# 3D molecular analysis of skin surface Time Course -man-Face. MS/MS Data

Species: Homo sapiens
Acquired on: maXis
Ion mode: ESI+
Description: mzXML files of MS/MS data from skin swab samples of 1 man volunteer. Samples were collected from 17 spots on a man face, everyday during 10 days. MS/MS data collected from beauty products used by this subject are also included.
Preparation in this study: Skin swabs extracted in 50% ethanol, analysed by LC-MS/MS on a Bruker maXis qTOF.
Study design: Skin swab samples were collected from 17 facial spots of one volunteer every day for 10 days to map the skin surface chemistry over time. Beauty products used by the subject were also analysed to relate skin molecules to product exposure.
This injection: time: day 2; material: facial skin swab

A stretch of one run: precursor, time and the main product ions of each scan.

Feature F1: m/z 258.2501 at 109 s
strong (>30%): 101.9045 102.0171 106.9420 132.0971 198.1039 198.9873 213.0865 220.2108 226.1364 240.7585 244.1115 258.2477
medium (5-30%): 101.1245 244.1519

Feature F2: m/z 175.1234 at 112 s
strong (>30%): 131.9326 131.9737 135.9449 141.0863 147.9673 150.0103 157.0231 157.9923

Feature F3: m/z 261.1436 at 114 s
strong (>30%): 132.1029 261.1432
medium (5-30%): 81.9975 130.0507 131.1061 142.0452 144.0758 162.0080 167.0802 180.9397 196.9988 198.1124 206.1279 213.0836 217.1352 224.1146 243.2135 245.0919

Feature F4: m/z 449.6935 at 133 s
strong (>30%): 129.0654 318.1212 323.2178 344.6529 361.0780 365.1779 367.1697 383.1788 388.1700 397.1739 414.1616 414.6559 418.1893 436.8589 440.7069 441.2001 442.7021 447.8932

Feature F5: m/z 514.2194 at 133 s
strong (>30%): 138.0811 148.0639 204.0885 292.1259 378.1734 391.1520 398.1859 400.6661 444.7271 485.1039 485.7222 493.4287 496.7079 504.7802 505.2068 505.7142 510.9069 512.1672

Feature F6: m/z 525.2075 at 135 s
strong (>30%): 525.2086
medium (5-30%): 303.0366 355.0373 363.1345 372.7742 409.1663 418.7633 447.1395 452.1702 462.0892 473.1153 504.6907 505.7285 514.2232 516.1838 517.2244 520.2206 521.2334

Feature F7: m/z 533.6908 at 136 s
strong (>30%): 142.0855 167.1831 259.1311 348.1445 356.1670 370.2078 405.1824 468.5290 495.4821 502.1498 503.6986 504.1766 507.4891 511.1723 514.7333 523.9587 524.6970 528.6983

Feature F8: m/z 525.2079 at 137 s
strong (>30%): 525.2148
medium (5-30%): 181.0496 235.0933 250.0399 267.1183 295.1615 333.6925 375.0528 375.1222 444.4378 472.2199 499.1931 514.2230 514.7247 516.1841 520.4434 520.8976 523.2643

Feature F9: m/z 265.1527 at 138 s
strong (>30%): 104.0515 120.0837 152.0821 166.0888 195.9139 215.1370 231.1352 259.7469 263.1406
medium (5-30%): 121.0649 249.1093

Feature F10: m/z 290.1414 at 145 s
strong (>30%): 98.0618 103.0126 119.0541 123.0426 139.0360 160.1409 165.0584 172.1163 207.0291 207.0664 249.0729 259.0576 272.3153 276.0260 277.1216 285.1874 288.2069
medium (5-30%): 157.0679

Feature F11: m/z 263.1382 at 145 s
strong (>30%): 104.0536 116.0699 120.0798 166.0889 261.1150 263.1367
medium (5-30%): 105.0589 123.0717 128.0591 132.1020 143.9952 181.0444 201.1439 214.9561 219.1500 228.1283 244.0775 251.0797

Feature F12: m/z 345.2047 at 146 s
strong (>30%): 123.0946 125.0611 145.0068 163.0378 185.0817 187.1063 188.0658 207.1439 246.1442 265.1476 285.1339 296.1370 299.0382 303.1860 304.6675 327.2094 328.1810 340.1736

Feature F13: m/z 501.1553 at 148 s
strong (>30%): 241.1446 497.2559 501.1602
medium (5-30%): 120.0878 121.8895 129.1016 133.1078 167.0930 225.0960 229.0940 327.1333 356.2421 362.2438 401.0067 412.1146 459.1291 490.2375 498.1883

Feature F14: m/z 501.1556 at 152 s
strong (>30%): 501.1537
medium (5-30%): 183.1148 343.7544 363.0247 366.1067 393.7149 394.1890 399.6729 471.4892 487.5577 491.0004 492.2233 495.9300 497.9043 498.1575 498.4818 499.1308 499.1933

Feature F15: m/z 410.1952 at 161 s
strong (>30%): 120.0509 179.0680 198.2273 212.1001 229.0641 257.0563 260.9865 262.1035 268.0886 296.2088 360.2431 361.1843 362.2063 391.0854 391.2036 391.4398 393.1822 410.1927

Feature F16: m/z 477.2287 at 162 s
strong (>30%): 477.2313
medium (5-30%): 110.0724 129.0676 143.1218 173.0496 199.0742 215.1367 279.1328 285.1704 366.7045 399.2032 403.4495 424.1976 456.2846 456.5482 457.2204 461.2124 474.2631

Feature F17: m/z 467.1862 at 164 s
strong (>30%): 120.0551 187.1224 193.0521 202.1327 229.0488 243.1763 246.1337 246.1681 253.1017 287.1215 313.1039 344.1934 351.1329 394.2599 399.7244 442.2500 455.9744 460.9134

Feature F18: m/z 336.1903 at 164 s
strong (>30%): 139.1191 146.0510 155.0589 165.1358 171.1150 205.1918 207.1134 207.2181 270.2794 280.7746 289.1435 310.8401 316.1357 318.1922 319.1100
medium (5-30%): 158.9040

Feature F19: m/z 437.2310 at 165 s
strong (>30%): 140.9987 164.8930 244.1612 249.0557 279.0831 308.1511 365.0258 381.8982 386.7559 386.7833 409.9196 418.1690 437.2304
medium (5-30%): 157.0754 247.1841 397.2334 397.9160 402.1395

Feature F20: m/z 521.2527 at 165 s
strong (>30%): 431.2694 462.4702 496.2401 518.5244 519.2589 521.2573
medium (5-30%): 130.0577 203.1045 293.1270 295.1272 347.1390 433.4711 480.4806 492.0195 503.1807 511.2489 513.2039 519.1419

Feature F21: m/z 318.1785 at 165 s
strong (>30%): 105.0349 121.1042 157.1358 159.0923 161.0943 177.0975 185.1245 194.9316 202.0621 205.0914 245.8622 277.2176 284.0659 301.1466 302.1676 315.7827 316.1188 318.1813

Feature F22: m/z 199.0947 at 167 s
strong (>30%): 119.0912 127.9465 134.9374 156.9733 171.0657 173.9832 176.9679 197.0788 199.0931
medium (5-30%): 86.0899 158.9670 159.9698

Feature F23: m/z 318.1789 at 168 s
strong (>30%): 120.1578 133.0896 157.0481 159.0943 242.0606 272.0627 274.1085 281.0753 299.2242 301.1552 316.1478 316.2856 318.1827
medium (5-30%): 130.1033 177.0683 185.1267 197.0522 315.0338

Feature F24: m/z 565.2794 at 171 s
strong (>30%): 565.2816
medium (5-30%): 167.0340 193.8107 217.0855 260.8097 263.1000 265.1313 267.1625 270.1128 344.1900 350.2164 389.6894 497.0033 501.7400 514.0206 548.9050 557.2928 563.2601

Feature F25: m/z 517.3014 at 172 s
strong (>30%): 99.0458 110.0725 127.0520 139.0981 169.0619 221.0298 240.1722 265.1442 317.1177 461.9398 476.9417 483.0112 489.4758 499.2725 499.2883 500.3500 501.2497 502.2528

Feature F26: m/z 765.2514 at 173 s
strong (>30%): 131.0676 181.0578 247.1343 250.0904 258.1393 268.1310 285.1339 380.1426 381.1794 563.6777 649.9509 712.8177 723.9828 746.3176 756.6458 759.0565 761.6524 765.2618

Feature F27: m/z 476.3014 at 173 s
strong (>30%): 163.0683 179.1453 208.0529 212.1030 256.1860 265.1736 272.1711 307.1112 347.1134 367.1893 404.4742 416.9006 453.0558 459.2819 467.9224 469.1890 470.2328 476.3015

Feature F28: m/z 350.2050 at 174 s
strong (>30%): 111.1170 136.0727 142.0692 157.1355 166.0915 185.1270 193.1409 237.1252 256.1415 281.1321 285.0937 304.1052 307.0172 307.1288 310.1007 311.0898 320.1021 347.2100

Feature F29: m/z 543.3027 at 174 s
strong (>30%): 102.0534 130.0488 212.0654 244.1367 283.1479 340.6915 349.1895 423.4773 480.4908 486.2715 487.2683 496.6933 534.5778 540.4749 540.5952 541.0627 541.2040 543.2983

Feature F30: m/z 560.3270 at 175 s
strong (>30%): 98.9708 121.0016 153.0904 214.1110 215.0294 279.0872 353.7869 361.1358 373.0827 397.2834 485.2719 543.3113 544.3029 553.2700 556.5190 557.8674 558.0883 560.3282

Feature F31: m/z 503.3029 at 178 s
strong (>30%): 147.0028 168.0749 177.1133 211.1740 299.1070 384.0446 415.2563 429.1727 448.1759 452.9709 454.0221 477.7462 485.2711 491.5168 491.9184 500.5105 501.2642 503.3071

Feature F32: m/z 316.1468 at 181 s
strong (>30%): 159.0914 316.1499
medium (5-30%): 97.0652 119.0847 130.0615 130.9788 132.0785 151.0409 170.0599 175.0718 181.1164 191.1023 194.0936 205.1323 249.9143 272.1750 273.0617 301.1503

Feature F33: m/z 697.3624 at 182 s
strong (>30%): 193.0497 217.0506 249.1158 403.7618 413.9234 563.7820 631.8230 693.2560 693.4132 694.8185 694.9654 695.6383 697.3616
medium (5-30%): 201.0311 279.1201 478.0990 692.0775 693.8063

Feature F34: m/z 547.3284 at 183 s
strong (>30%): 160.0529 178.1080 217.1297 246.1435 313.0869 349.2490 412.7054 479.2485 479.6843 483.5017 488.0814 498.5802 524.7071 530.3571 545.0978 545.2943 545.6928 547.3255

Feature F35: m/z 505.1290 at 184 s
strong (>30%): 505.1311
medium (5-30%): 163.0354 223.1092 248.0928 293.1309 371.2433 376.2298 390.2440 401.8928 412.1477 442.6696 455.2234 459.8681 494.7259 501.0105 501.0988 501.9279 502.2679

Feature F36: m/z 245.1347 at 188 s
strong (>30%): 113.0640 115.0535 125.0944 135.0784 159.0172 172.1059 179.1054 181.1193 187.0573 187.0927 227.1284 243.0339 243.1239 243.2480
medium (5-30%): 143.9971 185.1080 189.1044 227.7857

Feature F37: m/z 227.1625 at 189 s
strong (>30%): 76.9888 107.0059 109.0995 123.0836 127.1134 145.0979 151.1068 158.0373 163.9387 168.1136 173.1336 191.1434 191.1710 199.1812 207.1353 207.9984 209.1496 210.1452

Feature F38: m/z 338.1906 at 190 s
strong (>30%): 100.0526 133.0688 133.0849 161.0590 187.1419 197.0577 197.1024 199.1193 201.0280 216.0691 219.1313 241.1355 243.1175 263.1452 286.1631 291.6943 322.2240 336.1365

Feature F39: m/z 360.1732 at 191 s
strong (>30%): 199.1762 360.1761
medium (5-30%): 122.0677 137.0610 157.0605 159.0647 159.1124 163.0809 165.0464 181.0496 182.7918 183.0340 208.0929 227.1767 348.6760 349.1932 357.6674 358.2762

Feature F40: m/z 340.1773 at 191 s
strong (>30%): 340.1756
medium (5-30%): 123.0040 144.0950 214.9150 219.1253 241.1725 256.0997 271.2588 294.0853 311.1561 321.0889 323.1714 328.1999 334.1252 338.1629 338.2049 338.3499 338.6699

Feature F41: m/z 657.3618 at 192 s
strong (>30%): 657.3677
medium (5-30%): 185.0809 233.1245 238.0980 244.0931 247.1124 396.1993 428.7359 502.2220 503.1903 504.5976 554.9653 562.0865 572.9441 610.0171 654.2836 655.3235 655.5444

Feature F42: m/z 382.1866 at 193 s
strong (>30%): 382.1862
medium (5-30%): 252.1234 371.7022
weak (<5%): 117.9796 120.0837 178.1186 199.0914 230.1235 234.0736 248.1461 295.1925 305.1472 318.1643 325.1498 349.1742 357.1786 371.2162 379.2274

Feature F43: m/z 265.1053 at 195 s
strong (>30%): 205.0867 219.1017
medium (5-30%): 101.9588 107.0820 115.0513 116.0611 118.0767 121.0998 146.0630 156.0548 158.0347 173.0583 189.0523 191.0726 218.0807 227.0639 235.1373 247.0988

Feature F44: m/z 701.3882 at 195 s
strong (>30%): 701.3925
medium (5-30%): 132.0651 160.8343 222.9453 231.0564 335.0645 359.2086 439.9136 508.4717 516.1479 544.7580 654.5656 667.6146 694.3560 697.5378 698.8532 699.3919 699.8513

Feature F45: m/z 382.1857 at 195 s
strong (>30%): 163.0631 241.9799 248.1415 380.1671 382.1897
medium (5-30%): 121.0582 157.1303 160.9883 188.1066 195.0845 197.1135 221.1377 249.1431 266.1043 293.6964 301.1825 329.1886 353.1873

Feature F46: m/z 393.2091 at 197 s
strong (>30%): 110.0097 205.0891 208.1039 231.1258 243.1204 245.0927 252.1290 274.1459 279.1524 331.1716 338.1790 347.1907 348.8355 349.1907 375.2104 376.8469 391.1850 391.2188

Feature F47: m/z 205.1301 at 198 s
strong (>30%): 178.1171 205.1302
medium (5-30%): 125.9886 135.0552 149.0975 171.0995 172.1006 173.0602 178.9694 180.0040 188.0685 189.1098 191.9725

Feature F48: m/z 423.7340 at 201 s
strong (>30%): 99.0458 105.9236 185.1105 208.1019 210.1018 230.1200 241.1385 253.1253 273.0976 274.1412 296.1580 306.1943 318.1534 319.1693 391.1916 393.1505 415.2225 421.2010

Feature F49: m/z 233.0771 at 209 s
strong (>30%): 233.0777
medium (5-30%): 102.9944 144.9492 167.0725 179.1425 200.0021 204.1014 205.1234 208.9523 217.0766 230.9505 231.0685 231.1048
weak (<5%): 171.0994 213.2057 231.1381

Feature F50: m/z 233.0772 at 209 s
strong (>30%): 233.0790
medium (5-30%): 149.0927 158.9644 161.0464 170.7925 206.0282 208.9495 216.1570 220.1372 226.1186 231.0959
weak (<5%): 211.1331

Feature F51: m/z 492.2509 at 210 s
strong (>30%): 481.7612 492.2549
medium (5-30%): 181.0497 220.0870 237.0824 246.1153 297.1447 311.1844 353.2623 405.2550 413.5020 473.2327 483.2870 484.5654 489.2338 489.4935 489.7666 490.2820

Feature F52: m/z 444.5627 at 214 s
strong (>30%): 159.0924 188.0931 189.0852 221.0801 223.0762 231.0565 233.0818 239.0939 249.1532 302.1263 305.2096 392.1961 399.2275 406.2130 432.4113 432.8418 437.2088 442.8888

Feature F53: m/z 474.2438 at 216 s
strong (>30%): 210.1191 285.1808 396.0405 412.1956 442.5307 471.2084 471.8997 472.2362 472.5796 474.2469
medium (5-30%): 211.0780 405.1867 434.9394 439.2252 451.8785 459.2616 465.0248 467.2635

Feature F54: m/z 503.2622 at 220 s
strong (>30%): 503.2625
medium (5-30%): 107.0511 131.0128 137.0587 155.1012 161.0591 189.0332 203.0678 213.1303 219.1284 261.1377 293.2021 313.0937 409.8675 481.2819 500.2806 501.2632 501.5877

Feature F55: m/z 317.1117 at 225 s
strong (>30%): 98.9706 107.0484 108.0667 110.9785 112.9857 177.0232 185.0376 187.1117 201.0084 225.2157 231.1473 237.0994 239.0509 249.0244 268.9659 275.0879 300.1715 317.1109

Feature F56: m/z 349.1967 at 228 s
strong (>30%): 89.8625 127.0789 143.0695 164.9391 177.0840 193.1242 237.1008 283.2649 287.0054 291.2016 292.1534 307.0064 308.9519 331.0655 333.1365 347.1874 347.2579 349.2010

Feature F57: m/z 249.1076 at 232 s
strong (>30%): 249.1103
medium (5-30%): 106.0631 135.0509 136.0565 148.0667 165.1234 177.0049 183.8350 189.1266 202.0682 210.9685 217.1739 231.0992 232.0749 236.0970 243.0900 247.1377 247.1596

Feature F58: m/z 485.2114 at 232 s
strong (>30%): 187.1338 205.1552 209.1138 219.0963 282.8803 318.1966 327.0909 332.1497 354.0264 367.1744 392.1455 449.2896 450.3237 453.2978 459.9963 483.1608 483.2717 485.2079

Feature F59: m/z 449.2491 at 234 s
strong (>30%): 123.0792 125.0634 125.0945 155.1063 173.1040 173.1268 217.1007 267.1218 275.1739 282.1241 291.1951 309.1971 319.1912 361.2360 413.2032 447.2498 447.2822 449.2521

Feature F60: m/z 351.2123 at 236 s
strong (>30%): 349.1954 351.2156
medium (5-30%): 97.0612 153.0900 159.1325 219.0929 219.1401 225.1768 237.0976 239.1585 241.0335 268.0657 273.0219 277.1481 292.1227 309.6974 310.0443 349.1682
